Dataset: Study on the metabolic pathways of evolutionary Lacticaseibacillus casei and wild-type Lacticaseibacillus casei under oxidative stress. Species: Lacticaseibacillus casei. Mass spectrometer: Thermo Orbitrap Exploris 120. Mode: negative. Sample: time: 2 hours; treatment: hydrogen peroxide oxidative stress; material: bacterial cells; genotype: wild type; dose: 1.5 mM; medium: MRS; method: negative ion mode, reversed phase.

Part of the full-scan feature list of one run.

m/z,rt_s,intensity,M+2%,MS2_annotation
354.0610,39,1.0e7,-,
402.0104,39,5.8e6,-,
195.9921,39,5.5e6,-,
330.0500,39,4.6e6,-,
226.0027,39,4.4e6,-,
304.0342,39,3.7e6,-,
353.0894,40,1.7e7,-,
339.0738,40,1.2e7,-,
278.0105,40,9.8e6,-,C5H13NO8PS-
635.0393,40,7.7e6,-,
94.9808,40,4.3e6,-,
180.0337,40,4.0e6,-,
338.0776,40,3.7e6,-,
377.0855,40,3.1e7,35,
132.9463,40,1.2e7,-,
387.1144,40,7.8e6,-,
245.0433,40,6.6e6,15,
510.8596,40,4.3e6,-,
134.9433,40,4.1e6,-,
559.0451,40,3.9e6,-,
657.0217,40,4.7e6,-,
210.0078,40,4.6e6,-,
149.0092,40,1.0e7,-,C4H5O6-
88.9880,40,4.9e6,-,
105.0193,41,3.1e7,-,
216.9190,41,5.8e6,-,
372.0829,41,3.6e6,-,
367.1051,41,3.5e6,-,
207.0147,41,2.0e7,-,
323.0287,41,1.5e7,-,
149.0456,41,1.5e7,-,
274.1045,41,1.3e7,-,C10H16N3O6-
421.0063,41,5.0e6,-,
181.0177,41,3.6e6,-,
420.0227,41,4.5e6,-,
444.0343,41,3.9e6,-,
322.0447,42,1.6e7,2,
75.0087,42,7.4e6,-,
260.0889,42,4.1e6,-,
346.0557,42,1.5e7,-,C10H13N5O7P-
216.0990,42,5.0e6,-,C8H14N3O4-
193.0354,42,3.8e7,-,C6H9O7-
278.1246,42,1.0e7,-,C11H20NO7-
362.0506,42,6.9e6,-,
231.0987,42,5.4e6,19,C9H15N2O5-
242.0783,42,4.2e6,-,
572.2324,42,3.7e6,-,
245.1143,42,3.5e6,-,
376.1028,42,3.5e6,-,
418.1580,42,3.5e6,-,
133.0142,43,4.0e7,-,Malic acid; C4H6O5 [M-H]-
215.0674,43,5.5e6,-,C8H11N2O5-
185.0568,43,5.3e6,-,
111.0087,43,3.6e6,-,C5H3O3-
112.9856,44,3.6e6,-,
103.0036,44,3.5e6,-,
71.0138,44,5.3e6,-,
101.0244,44,7.3e6,-,
277.0329,45,3.7e7,-,
146.0459,45,7.6e6,-,C5H9NO4 [M-H]-
78.9590,45,9.4e6,-,
216.9189,45,1.2e7,-,
277.0235,45,9.8e6,6,
216.9094,46,2.1e7,-,
98.9559,46,1.3e7,-,
194.9368,46,1.1e7,-,
101.0244,46,6.1e6,-,
439.0745,47,4.4e6,-,
232.8834,47,6.0e6,-,
96.9601,48,2.9e8,-,
288.9871,48,2.4e7,5,C6H9O11S-
194.9275,48,2.3e7,-,
98.9559,48,1.3e7,-,
191.0196,48,6.1e8,2,
111.0088,48,3.3e7,-,C5H3O3-
310.9690,48,1.4e7,5,
240.0184,48,8.9e6,5,C6H10NO7S-
173.0092,48,8.9e6,-,C6H5O6-
87.0087,48,6.4e6,-,
75.0087,49,4.3e6,-,
323.0286,49,2.1e7,-,
101.0244,49,5.7e6,-,
420.9944,49,5.4e6,-,
515.0556,49,4.7e6,-,
89.0244,50,8.3e7,-,
87.0087,50,6.2e6,-,
89.0243,52,2.8e8,1,
269.0877,52,2.8e7,2,C9H17O9-
208.9737,52,4.1e6,-,
201.0380,52,4.0e6,-,
90.0277,52,9.3e6,-,
87.0087,52,6.2e6,-,
75.0087,52,6.0e6,-,
103.0037,55,9.7e6,-,
88.9880,55,3.4e6,-,
322.0446,56,1.8e7,2,
128.0353,56,1.4e7,-,C5H6NO3-
346.0555,56,2.5e7,2,
242.0782,56,4.4e6,-,
323.0285,57,4.8e7,-,
362.0504,57,3.2e7,-,
305.0180,57,2.1e7,-,
460.0171,57,4.9e6,-,
444.0226,57,4.1e6,-,
185.0566,57,3.5e6,-,
497.0450,57,1.8e7,-,
686.0864,57,5.8e6,-,
119.0350,57,4.2e6,-,
191.0196,57,3.4e9,1,
89.0243,57,1.3e9,1,
111.0087,57,1.9e8,-,
515.0556,57,1.0e8,5,
554.0777,57,5.9e7,5,
538.0829,57,5.5e7,5,
173.0091,57,4.8e7,-,C6H5O6-
129.0193,57,1.1e7,-,
85.0295,57,5.9e6,-,C4H5O2-
189.0042,57,4.8e6,-,
147.0299,57,4.5e6,-,C5H7O5-
420.9957,57,4.4e6,-,
670.0916,57,4.3e6,-,
130.9985,57,3.5e6,-,
652.0816,57,3.5e6,-,
87.0087,58,1.6e7,-,C3H3O3-
435.9580,58,7.0e6,-,
405.0285,58,1.4e7,-,C18H13O9S-
288.9872,58,9.6e6,-,C6H9O11S-
421.0029,58,4.1e6,-,
536.0672,59,8.4e6,-,
89.0244,59,5.6e8,-,
133.0505,59,3.6e6,-,
342.0439,59,5.1e6,-,
151.0261,59,3.8e6,-,
128.0353,60,4.2e8,1,C5H6NO3-
473.0828,60,4.7e6,-,
308.0987,60,3.1e7,2,
257.0779,60,2.7e7,-,C10H13N2O6-
279.0599,60,8.6e6,-,C10H12N2NaO6-
226.0122,60,8.0e6,-,
75.0087,60,5.5e6,-,
372.1047,61,5.0e7,3,
133.0506,61,4.6e7,1,
96.9601,61,3.1e7,-,
279.0390,61,7.6e6,31,
177.0405,61,6.7e6,-,
377.1200,61,5.0e6,-,
341.0289,61,3.8e6,-,
341.0396,61,3.7e6,-,
243.0623,61,2.8e7,2,
289.0678,61,1.2e7,-,
116.0353,61,6.5e6,-,C4H6NO3-
75.0087,61,4.5e6,-,
588.1100,61,4.0e6,9,
96.9696,62,1.3e7,-,
333.0940,62,7.6e6,-,C12H17N2O9-
344.0399,62,4.5e7,2,
342.1192,62,6.3e6,3,C15H20NO8-
101.0244,62,4.6e6,-,
96.9696,63,1.2e7,-,
188.0565,63,7.7e6,-,N-acetyl-dl-glutamic acid; C7H11NO5 [M-H]-
269.0878,63,7.5e6,3,C9H17O9-
321.0494,63,5.6e6,-,Thymidine 5'-monophosphate; C10H15N2O8P [M-H]-
346.0557,63,1.2e7,3,C10H13N5O7P-
129.0193,63,3.9e6,-,
244.1303,64,3.7e6,-,
101.0244,64,4.3e6,-,
231.0987,64,3.7e6,-,
302.1358,64,3.6e6,-,C12H20N3O6-
428.1786,65,6.0e6,-,C17H26N5O8-
245.1143,65,5.7e6,-,C10H17N2O5-
383.1223,65,4.2e6,-,
180.0666,65,3.4e7,-,
229.0830,65,1.4e7,-,
572.2322,65,9.5e6,5,C22H34N7O11-
540.1714,65,7.7e6,6,C18H31N5O12P-
360.1297,65,3.8e6,-,
199.0724,65,1.3e7,-,
129.0193,65,4.6e6,-,
173.0092,65,1.3e7,-,C6H5O6-
687.2591,65,5.8e6,7,
313.1518,65,5.6e6,-,C13H21N4O5-
257.0778,66,3.1e7,1,C10H13N2O6-
314.0994,66,4.4e6,-,C12H16N3O7-
376.0662,66,3.5e6,-,
96.9696,66,8.9e6,-,
219.0775,67,5.1e6,-,C11H11N2O3-
362.0505,67,1.4e7,2,
575.2319,67,7.5e6,5,
488.1998,67,6.7e6,-,C19H30N5O10-
292.1401,67,3.5e7,-,
241.0830,67,2.3e7,-,C10H13N2O5-
202.1085,67,6.0e6,-,C9H16NO4-
75.0087,67,4.5e6,-,
282.0843,68,2.9e7,2,
173.0932,68,1.4e7,-,
147.0299,68,9.1e6,-,C5H7O5-
400.1109,68,8.8e6,6,
550.1652,68,4.1e6,-,
117.0193,68,2.0e8,1,C4H5O4-
73.0294,68,1.2e7,-,
385.0999,69,1.9e7,3,
535.1542,69,9.4e6,7,C20H23N8O10-
267.0733,69,1.1e8,1,C10H11N4O5-
147.0662,69,6.7e6,-,C6H11O4-
303.0501,69,4.4e6,37,
89.0244,69,1.3e8,-,
118.0226,69,8.5e6,-,
177.0405,69,6.3e6,-,
130.0509,70,7.0e6,-,
244.1303,70,4.7e6,-,C10H18N3O4-
245.1143,70,9.8e6,-,C10H17N2O5-
231.0987,70,4.7e6,-,
75.0087,70,4.4e6,-,
585.2877,71,8.4e6,6,
130.0873,71,8.0e6,-,C6H12NO2-
390.1176,71,3.7e6,-,
199.0724,71,1.9e7,-,C8H11N2O4-
202.1085,71,1.4e7,-,
292.1401,71,7.4e7,2,
301.1518,71,4.4e6,-,C12H21N4O5-
237.0881,71,3.6e6,-,
259.1299,72,4.3e7,1,C11H19N2O5-
130.0873,72,1.1e7,-,C6H12NO2-
205.0354,72,1.1e7,-,2-methylcitrate; C7H10O7 [M-H]-
328.1164,72,7.4e6,26,
207.0510,72,4.4e6,-,C7H11O7-
215.0328,72,7.8e6,32,
276.0176,72,5.4e6,-,
101.0244,72,4.4e6,-,
188.0929,72,4.2e6,-,C8H14NO4-
96.9696,73,7.4e6,-,
85.0295,73,4.3e6,-,C4H5O2-
129.0193,74,1.5e7,-,
173.0092,74,1.0e7,-,C6H5O6-
161.0456,74,2.2e7,1,
111.0088,74,3.9e6,-,C5H3O3-
359.1571,75,3.5e6,-,C14H23N4O7-
96.9696,75,6.7e6,-,
75.0087,76,4.4e6,-,
89.0244,77,9.6e7,-,
201.1245,77,4.0e6,-,C9H17N2O3-
213.1245,77,3.7e6,-,C10H17N2O3-
386.1204,78,3.8e6,-,C15H20N3O9-
259.1300,79,1.0e7,-,C11H19N2O5-
187.1089,81,1.3e7,-,
301.1518,81,3.9e6,-,C12H21N4O5-
96.9696,81,5.3e6,-,
188.0929,81,4.8e6,-,C8H14NO4-
89.0244,82,8.3e7,-,
219.0775,82,1.3e7,-,C11H11N2O3-
252.1466,83,8.0e6,-,C11H18N5O2-
89.0244,86,7.7e7,-,
315.1674,86,4.6e6,2,C13H23N4O5-
103.0400,88,5.1e6,-,C4H7O3-
211.0725,90,1.7e7,1,C9H11N2O4-
288.1202,91,4.1e6,-,
187.1088,91,3.5e6,-,
541.2265,91,4.8e6,-,C22H33N6O10-
471.2209,92,4.1e6,4,C19H31N6O8-
87.0087,92,5.8e6,-,C3H3O3-
75.0087,92,4.3e6,-,
89.0243,94,6.3e7,-,
237.0881,94,6.8e6,1,
87.0087,94,5.9e6,-,C3H3O3-
244.1303,97,8.2e6,1,C10H18N3O4-
129.0193,97,3.5e6,-,
87.0087,97,6.2e6,-,C3H3O3-
147.0663,98,7.7e6,1,
89.0244,99,5.8e7,-,
87.0088,99,6.0e6,-,C3H3O3-
89.0244,101,5.5e7,-,
529.2267,104,6.3e6,5,C21H33N6O10-
89.0244,104,5.3e7,-,
215.1402,104,4.1e6,-,
75.0088,106,3.8e6,-,
89.0244,108,5.0e7,-,
89.0244,112,4.8e7,-,
75.0088,113,3.5e6,-,
89.0244,116,4.6e7,-,
89.0244,124,4.4e7,-,
330.1671,124,6.0e6,-,
318.1671,124,6.8e6,2,C13H24N3O6-
360.1775,124,4.0e6,-,C15H26N3O7-
326.1244,125,3.1e7,3,
236.0929,125,4.6e6,-,C12H14NO4-
310.0020,125,4.5e6,-,
362.1011,125,3.7e6,37,
288.1565,125,3.5e6,-,
164.0717,125,1.4e7,-,C9H11NO2 [M-H]-
191.0197,125,1.1e7,-,Citric acid; C6H8O7 [M-H]-
429.0753,125,6.6e6,11,
388.1724,125,5.3e6,-,C16H26N3O8-
215.0328,125,5.1e6,29,
374.0870,126,5.9e6,2,
270.1459,126,4.1e6,-,C12H20N3O4-
284.1616,126,4.3e6,-,C13H22N3O4-
316.1878,126,3.9e6,-,C14H26N3O5-
429.2101,127,1.3e7,3,
225.0881,127,5.7e6,-,C10H13N2O4-
88.9881,127,4.1e6,-,
87.0087,129,5.6e6,-,C3H3O3-
89.0244,130,4.3e7,-,
75.0087,131,3.8e6,-,
87.0088,131,5.6e6,-,C3H3O3-
89.0244,138,3.9e7,-,
75.0088,138,3.7e6,-,
89.0244,140,3.7e7,-,
75.0088,142,3.6e6,-,
87.0088,143,5.2e6,-,C3H3O3-
87.0088,146,5.3e6,-,C3H3O3-
75.0087,146,3.5e6,-,
89.0244,147,3.7e7,-,
315.1675,148,4.3e6,2,C13H23N4O5-
87.0087,148,5.3e6,-,C3H3O3-
187.1089,149,1.4e7,1,C8H15N2O3-
88.9880,151,4.5e6,-,
258.1459,152,5.7e6,1,C11H20N3O4-
87.0088,154,5.2e6,-,C3H3O3-
89.0244,155,3.4e7,-,C3H5O3-
87.0087,155,5.3e6,-,C3H3O3-
89.0244,156,3.6e7,-,C3H5O3-
342.1668,157,6.0e6,3,C15H24N3O6-
225.0880,158,2.6e7,1,C10H13N2O4-
390.0819,158,4.1e6,-,C12H17N5O8P-
213.0881,159,4.2e6,2,C9H13N2O4-
87.0087,159,5.4e6,-,C3H3O3-
89.0244,161,3.5e7,-,
341.1828,162,8.4e6,2,C15H25N4O5-
87.0087,163,5.4e6,-,C3H3O3-
89.0244,163,3.3e7,-,
288.1565,164,4.5e6,2,C12H22N3O5-
218.1034,165,6.8e6,1,pantothenic acid; C9H17NO5 [M-H]-
878.3489,167,4.4e6,-,
353.1465,168,3.7e6,3,C15H21N4O6-
187.1088,169,3.0e7,-,C8H15N2O3-
845.2731,170,6.0e6,11,
694.3171,171,5.9e6,-,
357.1778,171,1.6e7,2,C15H25N4O6-
699.3437,172,3.7e6,10,
227.1402,172,3.8e6,-,C11H19N2O3-
330.1671,173,5.6e6,-,
716.8095,173,5.3e6,-,
353.1465,173,4.2e6,-,C15H21N4O6-
499.2524,173,3.8e6,-,C21H35N6O8-
627.2748,174,9.8e6,6,
475.2048,174,6.7e6,4,C19H31N4O10-
89.0245,174,2.9e7,-,
610.2846,175,3.8e6,-,C26H40N7O10-
89.0244,175,3.1e7,-,C3H5O3-
497.2004,175,1.2e7,4,C20H29N6O9-
456.2102,175,3.5e6,-,C19H30N5O8-
87.0087,175,4.9e6,-,C3H3O3-
469.2419,175,4.3e6,4,C20H33N6O7-
736.2900,175,3.7e6,8,
329.1832,175,9.8e6,3,C14H25N4O5-
524.2477,176,9.5e6,5,C22H34N7O8-
444.2101,176,7.9e6,3,C18H30N5O8-
277.1195,176,5.7e6,-,
770.2969,176,6.4e6,10,
454.1944,177,6.8e6,-,C19H28N5O8-
865.3703,177,4.6e6,13,
412.2201,177,1.9e7,4,C18H30N5O6-
580.3102,177,6.5e6,-,C26H42N7O8-
284.1253,177,3.6e6,-,C12H18N3O5-
618.6721,178,1.1e7,-,
342.1669,178,7.6e6,-,
808.3487,178,5.1e6,13,
244.1304,179,5.5e6,-,
677.3382,179,4.9e6,8,
229.1558,179,1.1e7,-,C11H21N2O3-
517.2143,179,6.9e6,-,
245.1144,180,4.5e6,-,C10H17N2O5-
586.2846,180,3.6e6,5,C24H40N7O10-
328.1516,180,5.0e6,-,C14H22N3O6-
517.2275,180,4.4e6,7,C20H33N6O10-
440.2515,180,4.1e6,-,C20H34N5O6-
428.2151,180,3.7e6,-,C18H30N5O7-
550.2157,181,1.4e7,5,
673.2690,181,1.2e7,7,C27H41N6O14-
274.1409,181,4.2e6,-,C11H20N3O5-
89.0245,181,3.0e7,-,C3H5O3-
469.2416,182,6.6e6,4,
601.2665,182,4.1e6,10,
527.2471,182,1.0e7,5,C22H35N6O9-
781.4216,182,5.1e6,10,
616.3102,182,4.9e6,7,
486.2204,183,5.1e7,4,C20H32N5O9-
442.2305,183,1.0e7,4,C19H32N5O7-
600.2636,183,6.2e6,-,
909.3745,183,4.8e6,-,
227.1401,184,7.4e6,-,C11H19N2O3-
227.1037,184,6.0e6,-,C10H15N2O4-
272.1616,184,8.9e6,-,C12H22N3O4-
374.1568,184,9.6e6,3,C15H24N3O8-
426.2357,184,6.5e6,3,C19H32N5O6-
543.2784,184,5.9e6,5,C23H39N6O9-
609.2643,185,4.6e6,6,
117.0557,185,1.1e7,-,C5H9O3-
316.1515,185,4.7e6,-,C13H22N3O6-
144.0666,185,5.0e6,-,C6H10NO3-
